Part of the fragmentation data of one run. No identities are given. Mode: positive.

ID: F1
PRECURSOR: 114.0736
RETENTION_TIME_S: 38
mass/charge | intensity
72.9378 | 999
73.0475 | 167
75.0267 | 11
79.0548 | 12
90.9482 | 557
91.0579 | 669
93.0374 | 20
108.9586 | 192

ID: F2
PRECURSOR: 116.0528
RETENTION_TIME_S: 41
mass/charge | intensity
72.9378 | 45
74.9382 | 568
75.0267 | 237
81.0009 | 15
90.9481 | 21
92.9486 | 391
93.0371 | 999
110.9590 | 88
113.9644 | 12
116.0530 | 35

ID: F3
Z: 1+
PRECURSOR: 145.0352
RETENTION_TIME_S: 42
mass/charge | intensity
78.9978 | 22
84.9602 | 57
97.0081 | 116
100.0761 | 63
103.9561 | 19
120.9653 | 23
121.9664 | 154
122.0195 | 999
140.9510 | 21
145.0352 | 26

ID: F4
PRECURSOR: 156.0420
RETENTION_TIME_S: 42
mass/charge | intensity
72.9378 | 72
74.0971 | 160
96.9380 | 110
114.9483 | 57
116.9667 | 69
130.0633 | 118
132.9592 | 221
142.9675 | 59
144.9826 | 67
156.0421 | 999

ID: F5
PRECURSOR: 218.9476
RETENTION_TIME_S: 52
mass/charge | intensity
84.9602 | 694
116.9886 | 102
134.9989 | 319
153.0094 | 84
162.9937 | 291
172.9780 | 125
190.9887 | 999
200.9729 | 373
208.9638 | 56
218.9486 | 208

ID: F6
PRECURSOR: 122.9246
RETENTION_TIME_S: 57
mass/charge | intensity
82.0144 | 295
94.9301 | 230
100.0248 | 999
103.0378 | 29
105.0746 | 50
118.0352 | 335
122.9247 | 261

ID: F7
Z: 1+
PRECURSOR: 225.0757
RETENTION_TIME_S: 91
mass/charge | intensity
105.0702 | 460
133.0650 | 538
137.0232 | 638
147.0442 | 543
161.0597 | 786
165.0545 | 473
179.0704 | 736
189.0545 | 421
207.0652 | 936
225.0748 | 999

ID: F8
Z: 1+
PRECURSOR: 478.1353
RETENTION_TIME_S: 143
mass/charge | intensity
203.0529 | 126
309.0804 | 48
329.0833 | 57
345.1039 | 70
346.1109 | 715
400.1587 | 340
416.1334 | 114
429.1465 | 57
434.1447 | 52
478.1354 | 999

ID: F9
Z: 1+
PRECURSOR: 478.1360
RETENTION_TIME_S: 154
mass/charge | intensity
175.9418 | 57
203.0536 | 141
345.1051 | 94
346.1112 | 724
400.1588 | 303
416.1315 | 61
478.1347 | 999

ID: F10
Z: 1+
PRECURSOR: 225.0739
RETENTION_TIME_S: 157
mass/charge | intensity
81.0705 | 132
84.0450 | 119
86.0608 | 133
125.0238 | 115
136.0398 | 122
161.0596 | 136
165.0664 | 131
179.0701 | 162
207.0645 | 160
225.0735 | 999

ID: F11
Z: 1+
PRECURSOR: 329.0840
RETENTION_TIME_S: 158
mass/charge | intensity
70.0658 | 135
72.0815 | 47
167.0316 | 362
183.1491 | 43
185.0415 | 76
185.0927 | 48
329.0843 | 999

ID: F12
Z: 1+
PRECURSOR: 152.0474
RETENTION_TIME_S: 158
mass/charge | intensity
74.0607 | 21
84.0812 | 22
107.9602 | 28
114.1282 | 37
124.0757 | 42
127.0151 | 43
128.9859 | 22
134.0599 | 21
146.9963 | 26
152.0472 | 999

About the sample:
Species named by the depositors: Streptomyces
Instrument: Q Exactive
Study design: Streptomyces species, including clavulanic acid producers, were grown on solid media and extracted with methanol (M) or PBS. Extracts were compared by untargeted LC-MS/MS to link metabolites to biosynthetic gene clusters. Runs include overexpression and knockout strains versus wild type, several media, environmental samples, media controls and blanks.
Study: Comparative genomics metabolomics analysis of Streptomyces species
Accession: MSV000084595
